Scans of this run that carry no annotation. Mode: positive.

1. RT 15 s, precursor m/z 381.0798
203.0528 999
205.0686 234
201.0527 205
381.0794 155
200.0447 147
202.0601 120
156.0353 72
192.0460 52
191.0384 45
155.0281 40

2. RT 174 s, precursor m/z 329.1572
329.1569 999
223.0385 126
205.0259 49

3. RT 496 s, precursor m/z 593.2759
593.2755 999
533.2556 157
534.2614 106
322.9148 34

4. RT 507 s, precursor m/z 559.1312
559.1306 999
357.0683 201
301.0595 106
223.0613 90
300.0656 87
225.0497 83
355.0710 52
356.0668 49
226.0383 44
373.0990 42
302.0570 42
224.0608 39
371.1007 38
358.0706 36

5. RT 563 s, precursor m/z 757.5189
757.5194 999
184.0742 570
505.3391 53

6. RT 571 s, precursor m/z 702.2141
355.0700 999
299.0612 640
359.0288 466
223.0639 410
285.0096 358
356.0709 345
371.1005 312
225.0432 264
429.0873 198
297.0822 174
357.0713 166
360.0257 153
300.0617 135
430.0916 114

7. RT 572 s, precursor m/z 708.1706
708.1693 999
357.0674 185
355.0697 106
300.0592 83
361.0312 75
373.0911 68
301.0541 65

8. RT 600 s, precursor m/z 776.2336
355.0722 999
299.0612 656
359.0297 480
356.0717 449
223.0641 371
285.0124 359
371.1041 326
357.0696 198
429.0888 185
300.0649 175
297.0844 140
445.1247 132
225.0428 125
430.0938 122

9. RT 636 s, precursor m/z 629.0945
629.0927 999
628.7606 908
629.4289 650
629.0309 42

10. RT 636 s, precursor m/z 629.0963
629.0930 999
447.2946 40

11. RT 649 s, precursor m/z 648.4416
648.4405 999
467.3163 48

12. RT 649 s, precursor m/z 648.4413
648.4420 999
409.2596 37
467.3037 33
621.4124 33

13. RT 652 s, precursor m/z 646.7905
563.3803 999

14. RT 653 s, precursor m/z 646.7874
447.2945 999
467.3068 641

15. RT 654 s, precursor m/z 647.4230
647.4187 999
481.3089 143
447.2952 138
621.4098 134

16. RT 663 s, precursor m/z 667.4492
667.4525 999
324.9025 43

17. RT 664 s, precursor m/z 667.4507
667.4476 999
651.4332 57
652.1091 41
563.3727 35
331.2087 35

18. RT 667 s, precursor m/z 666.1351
447.3019 999
651.7805 745
652.1077 671

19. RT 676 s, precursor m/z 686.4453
686.4440 999
671.1218 43
683.4186 40
670.7958 40
671.7744 33

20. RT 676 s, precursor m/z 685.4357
685.4359 999

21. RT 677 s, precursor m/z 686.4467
686.4459 999
670.7891 53
683.4313 48
671.1253 40
539.3530 35
671.4500 31

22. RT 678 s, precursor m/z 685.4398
685.4382 999
671.1229 98
671.4548 47
158.9643 45

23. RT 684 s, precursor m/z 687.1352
687.1346 999
685.4326 55
525.3495 37
496.3401 36
409.7606 31
452.7870 30

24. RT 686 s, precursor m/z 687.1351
687.1351 999
685.4344 72
447.2975 34

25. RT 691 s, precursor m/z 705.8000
705.7975 999
690.4664 77
691.1522 57
690.7932 53
226.9546 50

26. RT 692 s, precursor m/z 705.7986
705.7994 999
690.1353 103
690.4622 49
475.2890 43
649.4121 42

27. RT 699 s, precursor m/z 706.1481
706.1447 999
690.1393 54

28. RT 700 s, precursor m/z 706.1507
706.1464 999
525.3450 61

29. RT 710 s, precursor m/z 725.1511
725.1446 999
706.1495 64
568.3827 54

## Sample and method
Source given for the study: food metagenome
Instrument: maXis
Sample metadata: latitude and longitude as deposited: 33.07 N, 116.59 W; method: C18 reverse phase, positive ESI, maXis Impact HD; strain: apple variety Ribston Pippen; material: food; time: day 0 of fermentation
Data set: GFOP - Food - Plate1-26;28
MassIVE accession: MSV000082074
